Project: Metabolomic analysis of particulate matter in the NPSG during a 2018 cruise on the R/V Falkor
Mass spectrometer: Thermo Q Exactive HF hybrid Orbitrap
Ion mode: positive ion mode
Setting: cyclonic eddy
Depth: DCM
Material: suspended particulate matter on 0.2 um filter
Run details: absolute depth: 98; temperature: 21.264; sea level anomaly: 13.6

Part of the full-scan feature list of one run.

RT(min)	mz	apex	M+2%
0.04	61.029	1.8e6	-
0.09	99.056	2.7e6	-
0.09	81.045	1.1e6	-
0.09	74.061	1.0e6	-
0.09	85.077	9.0e5	-
0.09	60.045	6.7e5	-
0.09	231.116	4.8e5	-
0.09	95.061	3.4e5	-
0.11	84.056	7.5e6	-
0.11	136.971	3.7e5	-
0.11	86.061	3.7e5	-
0.11	138.969	3.6e5	-
0.13	111.092	1.6e7	-
0.13	128.954	1.5e7	-
0.13	74.097	1.1e7	-
0.13	115.123	5.9e6	-
0.13	88.076	3.3e6	-
0.13	113.108	3.3e6	-
0.13	72.081	3.0e6	-
0.13	73.077	2.6e6	-
0.13	139.123	2.1e6	-
0.13	87.092	1.3e6	-
0.13	99.092	9.1e5	-
0.13	97.077	8.7e5	-
0.13	96.081	8.7e5	-
0.13	128.082	7.6e5	-
0.13	112.076	7.6e5	-
0.13	98.097	6.2e5	-
0.13	101.108	6.1e5	-
0.13	157.134	6.1e5	-
0.13	70.066	4.3e5	-
0.13	110.072	3.8e5	-
0.13	127.087	3.5e5	-
0.13	165.114	3.4e5	-
0.14	116.107	6.1e5	-
0.14	383.400	3.1e5	-
0.16	269.035	1.2e6	-
0.16	324.202	7.5e5	-
0.16	80.050	6.9e5	-
0.16	350.218	5.7e5	-
0.16	290.196	5.6e5	-
0.16	294.191	5.4e5	-
0.16	276.181	5.1e5	-
0.16	334.223	4.8e5	-
0.16	262.165	4.7e5	-
0.16	123.100	4.5e5	-
0.16	309.041	4.5e5	-
0.16	367.094	4.0e5	-
0.16	308.207	3.6e5	-
0.18	292.176	3.8e5	-
0.19	296.046	1.0e7	-
0.19	320.207	6.9e5	-
0.19	362.217	5.8e5	-
0.19	380.228	4.7e5	-
0.19	346.223	3.7e5	-
0.19	338.217	3.1e5	-
0.19	332.207	3.1e5	-
0.21	292.212	3.1e5	-
0.24	306.191	1.0e6	-
0.24	364.233	7.5e5	-
0.24	352.233	7.4e5	-
0.24	408.259	4.3e5	-
0.32	341.104	1.4e6	-
0.32	336.202	7.4e5	-
0.46	348.238	3.5e5	-
0.46	376.233	3.4e5	-
0.63	304.176	3.8e5	-
0.63	392.228	3.1e5	-
0.64	318.191	5.0e5	-
0.92	92.037	1.1e6	-
1.58	87.092	3.7e5	-
1.64	255.159	3.2e5	-
1.69	217.107	3.2e5	-
1.81	388.254	5.2e5	-
1.81	155.107	3.4e5	-
1.82	226.180	1.4e6	-
1.82	244.191	1.0e6	-
1.84	344.228	8.7e5	-
1.84	135.102	3.3e5	-
1.86	87.092	1.4e6	-
1.89	300.202	7.8e5	-
1.89	283.175	4.3e5	-
1.93	212.165	4.2e5	-
1.93	167.107	3.3e5	-
1.93	230.175	3.1e5	-
1.96	239.149	1.2e6	-
1.96	256.175	4.5e5	-
1.96	188.958	3.5e5	-
1.96	190.957	3.4e5	-
1.98	100.076	1.1e6	-
2.01	109.102	5.5e5	-
2.03	195.123	1.8e6	-
2.03	114.092	1.1e6	-
2.03	226.144	3.3e5	-
2.04	183.102	1.0e6	-
2.04	118.065	6.9e5	-
2.04	227.128	6.0e5	-
2.04	109.065	5.9e5	-
2.04	137.096	5.7e5	-
2.04	165.091	5.2e5	-
2.04	119.086	3.8e5	-
2.04	127.076	3.3e5	-
2.06	138.091	5.7e6	-
2.06	95.086	8.1e5	-
2.06	239.139	5.4e5	-
2.07	202.180	4.7e5	-
2.07	124.076	3.7e5	-
2.10	152.071	1.7e6	-
2.18	151.097	4.5e5	-
2.21	123.041	1.8e6	-
2.24	168.066	5.1e5	-
2.29	182.118	1.4e6	-
2.35	200.128	4.5e5	-
2.44	79.022	3.8e5	-
2.50	123.056	9.2e5	-
2.76	87.092	7.0e5	-
2.93	252.109	4.2e5	-
2.98	144.982	2.7e6	47
2.98	353.936	7.4e5	-
2.98	233.915	3.2e5	-
3.01	355.934	3.3e5	-
3.10	121.040	5.1e5	-
3.10	139.050	3.3e5	-
3.18	171.084	3.5e6	-
3.18	153.074	2.5e6	-
3.24	124.039	1.4e6	-
3.24	181.122	3.2e5	-
3.25	150.113	5.0e5	-
3.47	181.127	3.1e5	-
3.56	268.104	4.8e6	-
3.56	273.089	3.6e5	-
3.79	278.160	4.0e5	-
3.80	138.056	5.2e7	-
3.80	136.062	1.1e7	-
3.80	122.097	5.1e6	-
3.80	388.036	8.8e5	-
3.80	139.053	6.9e5	-
3.80	290.160	3.5e5	-
3.82	154.053	1.7e6	-
3.82	137.059	8.9e5	-
3.95	233.915	3.1e5	-
3.98	144.982	2.9e6	46
3.98	353.936	8.5e5	-
4.05	114.067	8.8e5	-
4.06	104.071	8.0e5	-
4.06	181.102	7.3e5	-
4.12	99.045	4.8e5	-
4.18	137.046	6.8e5	-
4.21	218.139	3.4e5	-
4.32	126.066	3.5e5	-
4.34	139.058	1.8e6	-
4.34	166.086	1.2e6	-
4.34	120.081	9.9e5	-
4.41	154.053	1.5e6	4
4.43	141.091	3.8e5	-
4.52	87.092	2.3e6	-
4.52	75.056	4.0e5	-
4.52	98.072	3.9e5	-
4.52	89.072	3.4e5	-
4.55	125.096	3.3e5	-
4.67	97.065	1.3e6	-
4.70	155.082	5.3e5	-
4.72	111.081	1.1e6	-
4.73	123.081	2.7e6	-
4.73	338.342	1.0e6	-
4.73	139.075	5.8e5	-
4.73	211.133	4.2e5	-
4.73	153.091	4.2e5	-
4.73	282.279	4.1e5	-
4.73	171.102	3.8e5	-
4.75	113.060	4.2e5	-
4.75	179.107	3.3e5	-
4.76	137.046	8.4e6	-
4.78	159.028	8.1e5	-
4.82	112.051	3.9e6	-
4.84	228.098	4.9e5	-
4.96	150.078	5.6e5	-
4.99	144.102	5.4e6	-
5.07	272.970	3.5e5	-
5.08	132.102	9.1e6	-
5.13	207.170	6.4e5	-
5.20	76.076	1.3e8	-
5.20	77.073	5.4e5	-
5.22	151.144	2.9e7	-
5.23	401.125	9.5e6	1
5.23	157.097	2.1e6	-
5.23	326.056	7.6e5	-
5.23	384.109	4.1e5	-
5.23	490.058	3.7e5	-
5.34	162.113	8.4e5	-
5.36	152.071	1.5e6	-
5.36	233.090	6.8e5	-
5.37	112.051	5.0e6	-
5.37	228.092	4.4e5	-
5.39	117.049	1.4e7	2
5.40	184.064	3.1e5	-
5.42	139.030	3.6e5	-
5.43	106.087	3.6e5	-
5.45	116.052	3.2e5	-
5.46	104.071	7.0e5	-
